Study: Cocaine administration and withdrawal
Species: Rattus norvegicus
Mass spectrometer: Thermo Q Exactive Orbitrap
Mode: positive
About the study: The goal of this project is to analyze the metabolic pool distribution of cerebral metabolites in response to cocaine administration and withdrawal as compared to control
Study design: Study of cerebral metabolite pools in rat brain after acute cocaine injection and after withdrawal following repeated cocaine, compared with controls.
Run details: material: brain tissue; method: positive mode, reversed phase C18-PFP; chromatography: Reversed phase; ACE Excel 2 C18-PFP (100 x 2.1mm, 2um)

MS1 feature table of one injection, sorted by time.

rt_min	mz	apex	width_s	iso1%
1.26	810.9	8.4e4	2	48
1.26	341.9	7.0e4	3	-
1.26	819.3	5.3e4	3	-
1.26	839.3	4.1e4	4	52
1.26	846.4	3.6e4	2	-
1.27	892.1	5.3e4	3	25
1.27	905.2	4.5e4	4	-
1.27	847.1	3.7e4	2	-
1.27	892.9	3.5e4	3	-
1.28	999.4	1.3e5	2	-
1.28	317.3	1.1e5	3	-
1.28	904.6	1.0e5	3	41
1.28	973.9	7.8e4	2	38
1.28	977.0	6.4e4	2	-
1.28	360.3	5.1e4	2	-
1.28	896.6	4.1e4	3	-
1.28	981.9	1.3e5	3	97
1.28	478.2	6.6e4	2	18
1.28	281.9	6.3e4	1	-
1.29	147.1	1.0e5	3	-
1.29	999.0	5.2e4	5	-
1.30	391.1	1.3e5	2	25
1.30	221.1	1.1e5	2	-
1.30	177.1	5.3e4	2	-
1.30	138.3	3.9e4	3	-
1.30	204.2	3.8e4	4	-
1.30	240.5	7.0e4	3	-
1.30	269.2	6.2e4	2	-
1.30	376.2	5.9e4	3	31
1.30	208.2	5.4e4	2	-
1.30	353.2	5.2e4	2	-
1.30	129.2	4.1e4	4	-
1.30	253.2	3.9e4	2	-
1.31	353.8	1.3e5	2	29
1.31	368.9	1.2e5	1	35
1.31	448.8	8.9e4	1	20
1.31	442.1	3.5e4	4	31
1.31	268.1	6.9e4	2	-
1.32	193.1	6.5e4	2	-
1.32	290.1	4.1e4	2	-
1.32	283.2	3.3e4	2	-
1.33	189.3	3.8e4	3	-
1.33	261.7	8.8e4	2	-
1.33	96.1	5.2e4	5	-
1.33	157.2	4.6e4	2	-
1.33	432.9	4.1e4	2	-
1.34	488.1	1.2e5	2	-
1.34	330.0	1.1e5	2	21
1.34	592.7	7.3e4	2	21
1.34	113.2	5.5e4	2	-
1.34	433.7	4.1e4	2	29
1.34	385.2	3.6e4	2	-
1.35	533.8	7.9e4	2	17
1.35	370.3	6.4e4	2	-
1.35	917.7	5.9e4	2	-
1.35	240.2	5.7e4	2	-
1.35	607.6	4.6e4	2	29
1.35	673.1	1.1e5	2	39
1.35	269.2	8.4e4	2	-
1.35	366.9	7.8e4	2	34
1.35	364.1	6.3e4	9	-
1.35	425.0	4.4e4	2	-
1.35	228.2	3.4e4	2	-
1.36	206.2	6.2e4	2	-
1.36	205.2	5.4e4	8	-
1.36	402.0	4.8e4	2	37
1.37	326.2	8.4e4	2	24
1.37	400.1	4.1e4	2	-
1.37	203.2	3.8e4	3	-
1.37	344.1	3.7e4	3	-
1.37	401.2	3.5e4	2	-
1.37	278.1	8.2e4	2	-
1.37	201.2	4.3e4	15	-
1.37	220.3	3.6e4	3	-
1.38	361.2	1.3e5	2	31
1.38	510.1	1.0e5	2	43
1.38	387.1	8.2e4	4	-
1.39	174.2	1.4e5	2	-
1.39	353.6	7.5e4	2	-
1.39	482.5	5.8e4	2	-
1.39	440.2	5.2e4	2	19
1.39	232.2	4.2e4	2	-
1.39	314.2	3.3e4	4	-
1.39	383.1	7.9e4	2	36
1.39	180.2	7.7e4	7	-
1.39	101.2	6.1e4	2	-
1.39	408.1	5.1e4	2	34
1.39	141.2	4.2e4	4	-
1.39	354.6	3.3e4	4	35
1.40	181.2	1.4e5	6	-
1.40	258.1	6.2e4	2	-
1.40	331.0	5.5e4	2	-
1.40	369.9	5.3e4	2	-
1.40	218.1	4.4e4	2	-
1.40	322.8	3.6e4	3	-
1.40	226.2	3.4e4	3	-
1.40	189.1	3.4e4	2	-
1.40	483.5	3.3e4	2	25
1.40	253.1	3.3e4	3	-
1.41	311.1	5.5e4	3	-
1.41	365.0	1.2e5	3	-
1.41	357.1	8.3e4	2	24
1.41	485.8	6.1e4	2	-
1.41	305.2	3.8e4	5	-
1.42	164.2	1.5e5	2	18
1.42	259.1	1.0e5	2	-
1.42	288.9	5.5e4	4	-
1.42	103.2	5.4e4	32	-
1.42	221.2	3.8e4	4	-
1.42	230.3	3.8e4	2	-
1.43	161.3	4.5e4	6	-
1.43	208.1	3.9e4	2	-
1.43	343.1	3.9e4	2	-
1.44	175.2	1.2e5	2	-
1.44	211.1	5.5e4	2	-
1.44	117.3	3.8e4	7	-
1.45	219.2	4.1e4	2	-
1.45	176.2	4.0e4	3	-
1.45	247.1	4.4e4	2	-
1.46	700.0	7.5e4	2	-
1.46	503.1	7.0e4	2	13
1.46	671.0	6.3e4	2	-
1.46	501.1	5.6e4	2	-
1.46	944.8	4.7e4	1	-
1.46	446.0	4.4e4	1	39
1.47	313.0	8.1e4	3	-
1.47	342.1	5.3e4	2	-
1.47	249.0	4.9e4	2	-
1.47	512.0	4.8e4	2	17
1.47	502.3	3.4e4	2	-
1.47	192.0	1.4e5	2	-
1.47	406.3	6.6e4	3	-
1.47	237.2	5.5e4	2	-
1.47	334.0	4.7e4	2	-
1.47	681.9	3.5e4	3	-
1.48	406.8	9.7e4	4	-
1.48	390.0	5.6e4	3	42
1.48	105.2	5.2e4	22	-
1.48	191.3	4.0e4	2	-
1.49	288.3	6.0e4	2	-
1.49	235.2	4.8e4	2	-
1.50	566.7	6.6e4	1	-
1.50	152.2	5.6e4	2	-
1.50	439.7	3.8e4	2	-
1.50	293.6	3.7e4	2	-
1.50	288.5	3.4e4	2	-
1.51	819.4	1.1e5	1	-
1.51	699.0	1.0e5	2	-
1.51	329.0	8.7e4	2	28
1.51	176.1	7.3e4	2	-
1.51	412.8	3.5e4	2	-
1.51	215.3	3.3e4	1	-
1.51	278.9	1.6e5	3	-
1.51	698.6	1.2e5	2	-
1.51	138.2	8.7e4	2	-
1.51	431.2	8.5e4	4	38
1.51	399.1	7.6e4	4	-
1.51	804.8	6.7e4	2	41
1.51	803.9	5.5e4	1	-
1.51	966.7	4.7e4	2	-
1.51	422.2	4.3e4	2	-
1.52	278.6	4.5e4	4	-
1.53	191.9	1.0e5	3	-
1.53	561.8	4.2e4	2	-
1.53	175.4	4.2e4	2	-
1.53	297.2	4.0e4	12	-
1.53	172.7	7.0e4	3	-
1.54	375.1	8.1e4	2	17
1.54	438.2	7.7e4	2	19
1.55	379.9	1.1e5	1	-
1.55	255.6	8.6e4	2	-
1.55	510.1	8.5e4	2	38
1.55	397.2	6.6e4	2	-
1.55	257.1	5.4e4	2	-
1.55	640.6	4.1e4	2	-
1.55	276.1	1.2e5	3	24
1.55	275.4	6.3e4	4	-
1.55	541.6	4.8e4	1	-
1.55	586.8	4.8e4	2	28
1.56	586.2	6.6e4	2	-
1.56	415.3	3.7e4	3	-
1.57	540.2	7.4e4	2	-
1.57	203.2	4.9e4	2	-
1.57	253.1	4.3e4	4	-
1.57	140.2	4.1e4	2	-
1.58	162.2	4.4e4	2	-
1.59	271.2	8.5e4	2	-
1.59	261.3	4.6e4	3	-
1.59	364.1	4.0e4	3	-
1.59	318.1	3.9e4	2	-
1.59	310.2	6.2e4	5	-
1.59	237.2	4.6e4	2	-
1.60	504.5	1.2e5	2	12
1.60	239.2	5.0e4	2	-
1.60	255.4	3.4e4	3	-
1.61	361.3	6.8e4	2	-
1.61	243.3	6.5e4	1	-
1.61	189.2	4.7e4	2	-
1.61	95.6	3.8e4	4	-
1.61	586.6	5.6e4	3	-
1.62	378.1	4.5e4	4	-
1.62	226.2	3.9e4	2	-
1.62	216.3	4.3e4	2	-
1.63	221.2	4.3e4	3	-
1.64	259.2	6.4e4	7	-
1.64	655.0	4.2e4	2	-
1.65	253.2	4.7e4	2	-
1.65	455.4	6.3e4	2	-
1.65	339.2	4.8e4	2	-
1.65	234.1	4.6e4	2	-
1.65	427.3	4.3e4	2	-
1.65	569.1	4.1e4	2	21
1.66	228.0	7.9e4	3	-
1.66	456.1	7.9e4	6	21
1.66	162.1	7.8e4	11	-
1.66	264.2	4.8e4	3	-
1.66	342.1	4.4e4	2	-
1.67	311.1	6.3e4	2	32
1.67	168.1	6.2e4	4	-
1.67	144.3	5.1e4	3	-
1.68	479.5	1.3e5	2	11
1.68	298.2	5.8e4	2	-
1.68	359.9	5.8e4	2	-
1.68	283.1	3.5e4	4	-
1.68	302.2	3.5e4	2	-
1.69	412.0	6.7e4	2	-
1.70	319.3	7.8e4	6	-
1.70	393.0	3.8e4	2	-
1.70	117.3	3.3e4	7	-
1.71	179.2	8.7e4	2	-
1.71	339.0	7.8e4	2	-
1.71	348.2	7.6e4	6	-
1.71	404.3	4.2e4	2	-
1.72	563.9	1.0e5	2	22
1.72	498.4	6.5e4	2	49
1.72	374.2	3.7e4	2	-
1.73	366.2	1.0e5	2	24
1.73	217.1	9.5e4	2	-
1.73	414.0	7.6e4	2	24
1.73	413.1	6.7e4	2	-
1.73	398.2	3.4e4	2	38
1.73	361.4	3.4e4	2	-
1.73	365.3	3.3e4	2	-
1.73	150.1	1.1e5	2	-
1.73	100.2	6.1e4	2	-
1.74	133.2	1.4e5	2	-
1.74	352.9	5.8e4	3	-
1.74	149.1	3.4e4	29	-
1.75	243.3	1.4e5	2	14
1.75	192.1	8.8e4	2	-
1.75	505.9	7.7e4	2	40
1.75	505.2	6.8e4	2	-
1.75	485.4	5.3e4	2	34
1.75	267.2	4.0e4	2	-
1.75	416.0	4.7e4	2	-
1.75	269.1	4.2e4	2	-
1.75	352.4	4.0e4	2	-
1.76	525.5	7.8e4	3	19
1.76	456.8	7.2e4	2	-
1.77	249.1	1.1e5	2	-
1.77	519.8	7.6e4	2	28
1.77	281.2	4.1e4	2	-
1.77	283.0	1.3e5	2	15
1.77	305.6	8.2e4	3	32
1.77	301.1	7.7e4	2	-
1.77	223.2	6.0e4	2	-
1.77	384.8	3.5e4	2	-
1.78	216.1	1.0e5	2	-
1.79	346.2	6.4e4	11	-
1.79	202.1	4.3e4	12	-
1.79	250.1	1.4e5	2	-
1.79	195.1	7.7e4	6	-
1.79	201.1	6.6e4	2	-
1.79	220.1	4.7e4	3	-
1.79	184.1	4.1e4	5	-
1.80	243.0	5.0e4	2	-
1.80	228.2	4.2e4	2	-
1.81	610.2	6.9e4	3	23
1.81	148.1	3.8e4	20	-
1.81	535.5	3.8e4	2	-
1.81	237.2	3.4e4	2	-
1.81	161.2	3.4e4	7	-
1.82	458.0	9.7e4	2	-
1.82	222.2	3.6e4	6	-
1.84	204.1	4.9e4	3	-
1.84	257.1	1.2e5	2	-
1.84	385.0	8.8e4	1	25
1.84	185.1	7.7e4	6	-
1.84	279.2	6.6e4	5	-
1.84	506.2	4.4e4	4	-
1.85	251.2	1.2e5	2	21
1.86	507.6	6.1e4	2	-
1.86	218.1	6.4e4	2	-
1.87	128.3	1.1e5	2	-
1.87	317.9	8.8e4	2	-
1.87	452.2	7.1e4	2	36
1.87	234.0	5.6e4	5	-
1.87	374.0	4.4e4	3	30
1.87	305.1	4.2e4	2	-
1.87	746.2	4.1e4	2	47
1.87	96.3	1.1e5	4	-
1.87	172.3	1.1e5	2	-
1.87	144.2	6.0e4	2	-
1.87	127.2	4.0e4	12	-
1.87	304.2	3.7e4	2	-
1.88	151.2	7.6e4	2	-
1.88	345.1	7.5e4	3	-
1.88	189.0	3.7e4	2	-
1.89	338.2	1.1e5	2	-
1.89	243.4	8.4e4	1	15
1.89	297.0	5.0e4	2	-
1.89	485.4	3.7e4	2	-
1.89	302.3	3.4e4	2	-
1.89	411.8	3.3e4	4	-
1.89	309.9	1.1e5	2	-
1.89	441.7	1.1e5	2	38
1.89	812.1	4.9e4	1	39
1.89	714.7	4.1e4	1	-
1.89	685.0	3.7e4	2	-
1.90	277.1	8.8e4	2	27
1.90	441.3	8.5e4	2	-
1.90	226.0	4.8e4	4	-
1.90	311.1	4.7e4	2	-
1.90	465.2	4.1e4	2	-
1.90	363.8	3.8e4	2	-
1.90	417.1	3.3e4	5	-
1.91	362.3	1.2e5	3	-
1.91	225.2	1.1e5	2	-
1.91	525.9	6.6e4	2	44
1.92	246.2	7.2e4	2	-
1.92	221.2	5.6e4	4	-
1.92	413.3	7.2e4	2	-
1.92	251.3	5.1e4	3	-
1.92	260.1	4.1e4	2	-
1.93	216.3	3.4e4	2	-
1.93	404.1	1.1e5	3	31
1.93	203.2	1.1e5	2	-
1.93	524.8	5.8e4	1	-
1.93	403.3	3.7e4	3	-
1.93	398.1	3.5e4	2	38
1.93	204.2	3.4e4	19	-
1.94	418.2	1.1e5	2	26
1.94	352.1	9.4e4	7	26
1.94	436.2	5.6e4	2	-
1.94	606.9	4.9e4	3	-
1.94	654.2	4.1e4	2	-
1.94	364.7	3.9e4	2	-
1.95	478.8	1.3e5	2	14
1.95	455.6	9.6e4	2	-
1.95	638.0	5.3e4	2	-
1.95	607.1	3.3e4	2	-
1.95	428.6	1.6e5	2	45
1.95	257.1	1.3e5	2	-
1.95	384.8	6.5e4	2	30
1.96	551.0	1.1e5	2	24
1.96	293.3	3.3e4	2	-
1.97	503.9	4.4e4	4	33
1.97	616.4	4.0e4	2	-
1.97	227.1	4.0e4	3	-
1.97	402.4	7.2e4	3	-
1.97	362.0	5.5e4	2	-
1.97	542.4	5.1e4	2	-
1.98	536.2	1.4e5	3	52
1.98	195.2	1.1e5	8	-
1.98	382.2	1.0e5	2	27
1.98	212.1	9.4e4	2	-
1.98	223.2	7.9e4	2	-
1.98	226.2	3.4e4	3	-
1.99	343.1	1.4e5	2	10
1.99	514.0	7.4e4	3	-
1.99	501.0	4.7e4	5	-
1.99	189.1	1.1e5	2	-
1.99	492.5	4.6e4	3	32
1.99	298.2	4.0e4	3	-
1.99	264.0	3.3e4	2	-
2.00	150.1	1.2e5	2	-
2.00	133.2	1.0e5	3	-
2.00	219.2	5.4e4	2	-
2.00	803.7	3.8e4	4	-
2.00	351.4	3.6e4	4	-
2.01	95.7	6.7e4	5	-
2.01	246.2	5.4e4	2	-
2.01	234.1	3.9e4	8	-
2.01	532.3	3.5e4	2	39
2.01	699.8	3.3e4	3	37
2.02	209.2	1.2e5	13	-
2.02	403.9	6.7e4	2	-
2.02	524.8	4.3e4	5	-
2.02	446.0	3.9e4	2	-
2.02	260.2	3.5e4	2	-
2.03	601.7	1.2e5	3	-
2.03	96.2	7.8e4	5	-
2.03	290.0	4.2e4	2	-
2.03	699.4	3.8e4	2	32
2.03	361.4	1.1e5	3	-
2.03	602.5	1.1e5	2	-
2.03	242.2	7.2e4	2	-
2.03	492.1	6.8e4	4	-
2.03	673.9	4.8e4	1	21
2.03	902.4	4.4e4	2	-
